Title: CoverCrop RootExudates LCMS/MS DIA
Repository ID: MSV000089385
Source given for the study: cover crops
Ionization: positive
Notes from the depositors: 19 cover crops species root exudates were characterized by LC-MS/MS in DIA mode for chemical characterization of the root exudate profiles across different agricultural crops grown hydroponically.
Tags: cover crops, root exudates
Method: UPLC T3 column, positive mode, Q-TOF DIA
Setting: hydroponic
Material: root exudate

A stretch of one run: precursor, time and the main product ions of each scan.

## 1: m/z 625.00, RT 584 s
strong (>30%): 383.204 325.214
medium (5-30%): 515.262 384.207 327.142 326.217 281.051
weak (<5%): 267.121

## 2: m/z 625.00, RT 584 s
strong (>30%): 383.204 325.214
medium (5-30%): 384.206 327.142 326.218 281.052
weak (<5%): 515.262

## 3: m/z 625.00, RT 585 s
strong (>30%): 383.205
medium (5-30%): 384.208 327.142 326.217 325.214 281.051

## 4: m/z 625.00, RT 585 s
strong (>30%): 383.205 325.214
medium (5-30%): 384.208 327.142 326.217 281.052 228.233
weak (<5%): 539.283 515.262 383.402

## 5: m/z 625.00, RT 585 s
strong (>30%): 383.204
medium (5-30%): 384.208 327.142 326.217 325.214 281.051 228.233
weak (<5%): 539.283 515.262 383.402

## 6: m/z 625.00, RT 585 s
strong (>30%): 383.204
medium (5-30%): 539.283 515.262 384.208 327.142 326.218 325.214 228.233

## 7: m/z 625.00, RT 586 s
strong (>30%): 383.204 228.233
medium (5-30%): 539.282 515.262 384.208 327.142 326.217 325.214 279.095 229.236 201.047
weak (<5%): 608.373 276.233 267.122 264.233 84.960

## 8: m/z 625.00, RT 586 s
strong (>30%): 383.204 228.233
medium (5-30%): 623.305 608.374 601.299 539.283 515.262 384.208 378.316 327.142 325.214 319.224 302.284 282.222 279.094 276.233 264.233 229.236 201.047 133.087 98.962 84.960

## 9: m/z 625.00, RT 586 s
strong (>30%): 539.283 515.263 383.205 279.095 228.233 201.047
medium (5-30%): 623.304 601.299 516.268 384.209 378.317 325.214 319.224 301.076 282.222 278.248 276.233 264.233 229.237 100.076 98.962 84.961

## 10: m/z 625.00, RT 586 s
strong (>30%): 601.299 539.282 515.262 383.204 279.095 228.233 201.047 84.960
medium (5-30%): 623.306 516.265 378.317 325.214 321.239 319.223 301.076 282.222 278.247 276.233 264.233 133.087 100.076 98.961

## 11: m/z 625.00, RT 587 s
strong (>30%): 623.305 601.299 595.323 539.283 515.262 383.204 353.209 319.223 282.221 279.094 278.248 276.232 264.233 228.232 201.047 100.076 98.962 84.960
medium (5-30%): 415.209 321.240 301.076 133.087

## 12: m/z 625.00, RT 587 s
strong (>30%): 601.298 595.324 539.284 515.263 434.254 415.210 353.209 319.224 279.094 276.233 264.233 228.234 201.047 100.076 98.962 84.960
medium (5-30%): 623.305 516.265 301.076 282.224 278.247 268.208

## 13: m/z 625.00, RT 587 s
strong (>30%): 601.299 595.324 539.284 515.263 434.256 353.209 279.096 276.233 201.047 84.960
medium (5-30%): 623.304 596.327 516.266 456.270 415.209 354.213 319.225 278.248 268.208 264.232 100.076 98.962

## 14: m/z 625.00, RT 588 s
strong (>30%): 595.325 515.263 353.209 279.094
medium (5-30%): 601.299 596.328 539.285 516.267 456.267 434.256 415.209 399.180 354.213 319.224 282.222 278.249 276.233 268.207 264.233 201.047 98.962 84.960

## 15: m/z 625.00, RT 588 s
strong (>30%): 595.324 515.262 353.209
medium (5-30%): 623.303 601.300 596.327 539.284 516.265 456.268 434.257 415.209 399.181 354.213 319.224 279.094 278.249 276.234 268.206 264.232 201.047 98.962 84.960

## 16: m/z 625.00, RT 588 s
strong (>30%): 595.324 515.262 353.209
medium (5-30%): 623.304 601.299 596.327 539.283 516.266 478.282 456.270 415.210 399.179 354.212 319.224 279.094 278.248 276.233 268.206 264.233 201.047 98.962 84.960

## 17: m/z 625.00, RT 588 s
strong (>30%): 595.324 515.262 353.209 279.095 201.047
medium (5-30%): 623.304 601.299 596.329 539.283 516.266 478.283 456.268 399.179 354.213 319.224 282.224 278.248 276.233 268.206 264.233 98.962 84.960

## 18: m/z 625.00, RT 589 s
strong (>30%): 595.325 515.262 353.209 279.094 201.047
medium (5-30%): 601.298 596.329 539.282 516.265 500.295 478.282 456.269 411.094 399.179 354.214 319.223 278.248 276.233 268.207 264.233 98.962 84.960

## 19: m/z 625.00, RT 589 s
strong (>30%): 595.324 515.263 478.282 411.094 353.209 279.095 201.047 84.960
medium (5-30%): 623.305 601.298 516.264 500.295 399.180 321.241 319.225 301.076 278.249 276.233 268.207 264.233 100.076 98.962

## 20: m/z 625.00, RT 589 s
strong (>30%): 515.262 411.094 353.208 279.095 201.047
medium (5-30%): 623.304 601.299 595.325 516.265 500.295 478.282 412.095 399.181 321.241 319.224 278.249 276.233 268.206 264.232 100.076 98.962 84.960

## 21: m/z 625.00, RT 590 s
strong (>30%): 515.262 411.094 279.094 201.047
medium (5-30%): 601.300 522.308 516.266 500.295 413.092 412.094 353.210 321.240 319.225 301.076 281.051 278.249 276.232 264.234 207.033 100.076 98.962 84.960

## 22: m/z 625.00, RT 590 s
strong (>30%): 515.262 412.094 411.094 279.094 201.047
medium (5-30%): 601.297 522.308 516.265 413.092 321.241 319.224 301.076 282.144 281.051 278.248 276.233 264.232 207.034 172.170 100.076 98.962 84.960

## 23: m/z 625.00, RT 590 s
strong (>30%): 515.261 412.095 411.094
medium (5-30%): 601.302 516.265 497.274 413.092 321.239 319.223 301.076 281.052 279.094 278.247 276.232 264.233 254.249 207.033 201.047 172.169 100.076 98.962 84.960

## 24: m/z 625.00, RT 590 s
strong (>30%): 515.262 412.094 411.094 172.170
medium (5-30%): 516.265 497.273 413.092 321.241 319.224 302.285 301.076 281.051 279.095 278.248 276.233 264.234 254.248 207.033 201.047 100.076 98.962 84.960

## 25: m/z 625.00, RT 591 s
strong (>30%): 515.261 412.094 411.094 172.170
medium (5-30%): 516.265 497.273 413.091 319.223 302.285 301.076 290.249 281.051 279.094 278.248 276.233 264.232 254.248 207.033 201.047 100.076 98.962 84.960

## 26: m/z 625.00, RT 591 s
strong (>30%): 515.261 412.094 411.093 254.248 172.170
medium (5-30%): 516.266 497.273 413.093 321.241 319.224 302.285 301.075 281.051 279.094 278.248 276.233 207.034 201.047 173.173 100.076 98.962 84.960

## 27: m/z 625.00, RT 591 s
strong (>30%): 515.262 411.094 254.248 172.170
medium (5-30%): 516.266 497.274 413.092 412.095 321.241 319.224 302.285 301.078 281.052 279.095 278.249 276.233 207.033 201.046 173.174 100.076 98.962 84.960

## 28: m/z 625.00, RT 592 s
strong (>30%): 515.262 411.094 254.248 172.170
medium (5-30%): 497.273 413.092 412.094 321.239 319.224 302.284 301.075 290.249 282.144 281.052 279.094 278.248 276.232 207.032 201.047 100.076 98.962 84.960

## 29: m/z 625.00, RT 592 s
strong (>30%): 515.261 411.094 279.095 254.249 201.047 172.170
medium (5-30%): 516.265 497.273 413.093 412.095 321.239 319.223 301.076 282.144 281.052 278.249 276.232 264.233 207.033 100.076 98.962 84.960

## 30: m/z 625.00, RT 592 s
strong (>30%): 515.262 411.094 319.224 279.094 278.249 254.248 201.047 172.170 98.961 84.960
medium (5-30%): 497.272 413.092 412.094 301.076 294.146 290.249 283.224 281.051 276.233 264.232 239.091 100.076

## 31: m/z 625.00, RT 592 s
strong (>30%): 515.262 497.274 412.095 411.094 319.223 301.076 294.144 290.248 283.224 282.144 279.094 278.248 276.232 264.232 254.248 201.047 172.170 100.077 98.962 84.960
medium (5-30%): 321.240 124.087

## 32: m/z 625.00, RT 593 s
strong (>30%): 515.262 373.235 355.246 333.130 319.224 301.075 290.248 283.224 279.094 278.248 276.232 201.046 100.077 98.962 84.960
medium (5-30%): 497.274 411.093 321.238 294.144 282.145 264.232 124.087

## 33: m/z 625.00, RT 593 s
strong (>30%): 515.261 390.298 373.235 355.246 319.224 301.076 294.144 290.249 283.225 282.222 279.094 278.248 276.232 201.047 100.076 98.962 84.960
medium (5-30%): 497.277 333.130 282.144 264.233 124.088

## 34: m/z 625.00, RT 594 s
strong (>30%): 515.263 390.300 373.235 319.224 301.075 290.249 279.094 278.248 276.232 201.047 100.076 98.963 84.960
medium (5-30%): 497.276 333.129 321.239 311.148 294.144 282.222 282.145 264.233 124.087

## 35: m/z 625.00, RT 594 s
strong (>30%): 497.272 390.300 319.225 301.075 294.145 290.248 279.094 278.249 276.233 201.047 100.076 98.962 84.960
medium (5-30%): 515.261 333.129 321.241 311.150 283.224 282.144 264.233 246.128 124.086

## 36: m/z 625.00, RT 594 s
strong (>30%): 390.299 319.224 301.077 290.248 279.094 278.248 276.233 201.047 100.076 98.962 84.960
medium (5-30%): 497.275 479.314 333.130 321.239 311.147 294.144 282.223 282.145 264.234 124.087 95.086

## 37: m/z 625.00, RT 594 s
strong (>30%): 497.273 390.298 319.223 301.076 294.143 290.249 279.094 278.248 276.232 250.176 201.047 100.076 98.962 84.960
medium (5-30%): 333.129 325.213 311.150 283.225 264.233 246.129 124.087 100.957

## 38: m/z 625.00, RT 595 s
strong (>30%): 399.271 390.298 325.217 319.224 301.076 290.247 279.094 278.248 276.233 250.177 228.233 201.047 100.076 98.962 84.960
medium (5-30%): 371.164 333.130 321.238 320.229 294.144 282.223 95.086

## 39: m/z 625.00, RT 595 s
strong (>30%): 399.272 390.298 325.214 319.224 301.076 294.145 290.248 279.095 278.248 276.233 250.176 228.233 201.047 100.076 98.962 84.960
medium (5-30%): 371.162 333.130 327.251 311.147 282.222 124.087

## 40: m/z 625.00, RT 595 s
strong (>30%): 399.272 325.215 319.224 301.076 290.249 279.094 278.248 228.233 201.047 98.963 84.960
medium (5-30%): 390.298 371.165 333.130 327.249 321.239 311.148 294.144 276.233 250.177 124.088 100.076

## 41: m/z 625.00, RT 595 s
strong (>30%): 399.272 325.215 319.225 279.094 278.248 228.233 201.046 98.962 84.960
medium (5-30%): 333.129 327.250 324.326 321.238 311.295 301.077 294.145 290.248 282.223 276.233 124.087 100.957 100.076

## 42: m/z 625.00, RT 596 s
strong (>30%): 399.271 319.224 279.094 278.248 228.232 201.047 98.962 84.960
medium (5-30%): 333.129 327.250 325.213 324.327 311.294 301.076 294.144 290.248 276.234 268.205 229.235 124.087 100.076 95.086

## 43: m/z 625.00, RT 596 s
strong (>30%): 319.225 279.094 278.249 228.232 201.047 98.962 84.960
medium (5-30%): 409.265 399.273 333.130 327.248 325.215 324.326 321.239 311.147 301.076 294.146 290.248 276.232 268.207 229.236 100.076

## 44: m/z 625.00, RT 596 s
strong (>30%): 319.224 290.250 279.095 278.249 228.233 201.047 98.962 84.960
medium (5-30%): 409.266 399.271 327.249 325.216 324.328 321.239 320.228 301.077 294.145 276.232 268.207 266.250 124.087 100.076

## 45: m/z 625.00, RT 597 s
strong (>30%): 319.224 290.249 279.094 278.248 268.207 228.233 201.046 100.076 98.962 84.960
medium (5-30%): 443.297 409.267 341.209 333.130 327.250 324.327 320.230 311.148 301.076 294.145 276.233 124.088

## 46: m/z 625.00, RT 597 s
strong (>30%): 319.224 279.095 278.248 268.206 228.233 201.047 98.962 84.960
medium (5-30%): 443.298 409.267 333.128 327.250 324.327 321.239 320.227 311.147 301.076 294.144 290.247 276.232 100.957 100.076

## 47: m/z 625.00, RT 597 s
strong (>30%): 443.299 319.224 290.248 279.094 278.249 268.207 201.047 98.963 84.960
medium (5-30%): 409.264 333.129 327.251 321.238 320.229 311.148 301.077 294.143 276.232 266.248 228.232 100.957 100.076

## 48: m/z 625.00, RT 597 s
strong (>30%): 443.299 319.225 290.249 279.094 278.248 268.206 201.047 98.962 84.960
medium (5-30%): 497.275 425.287 409.268 333.129 327.250 320.228 311.149 301.078 294.145 282.222 276.234 100.076 95.086

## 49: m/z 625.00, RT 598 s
strong (>30%): 443.298 319.225 279.094 278.248 268.206 201.047 98.962 84.960
medium (5-30%): 425.286 409.266 333.129 327.250 321.239 320.229 311.147 301.077 294.145 290.248 276.233 124.087 100.958 100.076

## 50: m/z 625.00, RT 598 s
strong (>30%): 443.298 425.287 327.249 319.224 294.144 290.248 279.095 278.248 268.207 201.047 100.076 98.962 84.960
medium (5-30%): 409.266 333.129 324.326 321.238 320.229 311.148 301.076 124.088 100.958

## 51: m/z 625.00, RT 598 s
strong (>30%): 443.298 425.287 409.266 327.251 324.326 319.225 301.077 294.145 290.248 279.094 278.248 268.207 201.047 100.076 98.962 84.960
medium (5-30%): 554.527 487.324 333.129 321.239 311.148 276.233

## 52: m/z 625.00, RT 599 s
strong (>30%): 487.325 425.287 327.252 324.327 319.225 290.248 279.094 278.248 268.207 201.047 98.962 84.960
medium (5-30%): 554.527 529.364 443.298 409.268 333.130 321.238 301.077 294.144 100.957 100.075

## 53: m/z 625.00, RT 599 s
strong (>30%): 324.326 319.224 279.094 278.248 268.206 201.047
medium (5-30%): 554.524 529.364 527.265 507.385 487.323 425.288 409.265 327.251 325.331 321.239 301.076 294.145 290.249 100.076 98.962 84.960

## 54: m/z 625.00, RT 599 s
strong (>30%): 324.326 279.094 201.047
medium (5-30%): 529.364 527.263 507.383 487.324 409.265 353.266 333.132 327.251 325.331 319.224 301.076 294.143 290.249 278.249 268.206 263.160 100.076 98.962 84.960

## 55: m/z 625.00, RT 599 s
strong (>30%): 324.326
medium (5-30%): 531.354 529.364 527.262 507.382 487.324 409.266 353.267 327.247 325.329 319.224 301.076 294.143 290.249 279.094 278.248 268.206 263.159 201.047 100.076 98.962 84.960

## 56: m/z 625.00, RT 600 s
strong (>30%): 324.327 279.094 201.047
medium (5-30%): 531.351 529.365 527.264 507.384 487.324 386.192 353.265 327.250 325.330 319.224 301.075 294.145 290.249 278.248 268.207 105.070 100.077 98.962 84.960

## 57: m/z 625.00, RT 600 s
strong (>30%): 531.353 324.326 279.094 278.248 201.047
medium (5-30%): 529.363 529.277 526.283 507.383 487.326 386.195 371.163 353.265 333.131 325.331 319.224 301.075 290.248 105.071 100.076 98.962 84.960

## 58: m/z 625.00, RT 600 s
strong (>30%): 531.352 371.163 339.159 324.327 319.224 290.248 279.094 278.249 201.047 105.071 98.962 84.960
medium (5-30%): 548.296 529.365 529.279 526.283 409.268 333.134 327.250 301.076 294.144 100.077

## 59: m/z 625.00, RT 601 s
strong (>30%): 592.322 575.377 570.310 548.295 531.351 529.279 526.284 371.164 339.159 333.135 324.327 319.225 301.076 294.144 290.249 279.095 278.249 201.046 105.070 100.076 98.961 84.959

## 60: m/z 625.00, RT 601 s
strong (>30%): 614.331 592.321 575.377 570.309 548.296 531.351 529.277 526.281 371.163 339.159 333.135 324.326 319.225 294.143 290.248 279.095 278.248 201.047 105.070 100.076 98.962 84.960

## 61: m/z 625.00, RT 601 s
strong (>30%): 614.336 592.824 592.324 575.378 570.308 548.295 531.352 529.278 371.164 339.158 333.135 319.223 301.076 294.144 290.248 279.095 278.248 201.047 105.070 100.076 98.962 84.960

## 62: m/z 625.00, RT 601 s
strong (>30%): 619.403 614.336 592.320 575.378 570.308 371.163 365.146 339.159 333.137 319.224 290.249 279.095 278.249 201.047 105.070 100.076 98.962 84.960
medium (5-30%): 531.351 529.278 294.145 227.200

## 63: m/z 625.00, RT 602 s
strong (>30%): 619.404 575.376 371.164 339.159 333.137 290.249 279.095 278.248 201.047 105.071 98.962 84.960
medium (5-30%): 614.336 592.323 570.308 529.278 429.226 365.146 319.224 301.076 227.201 100.076
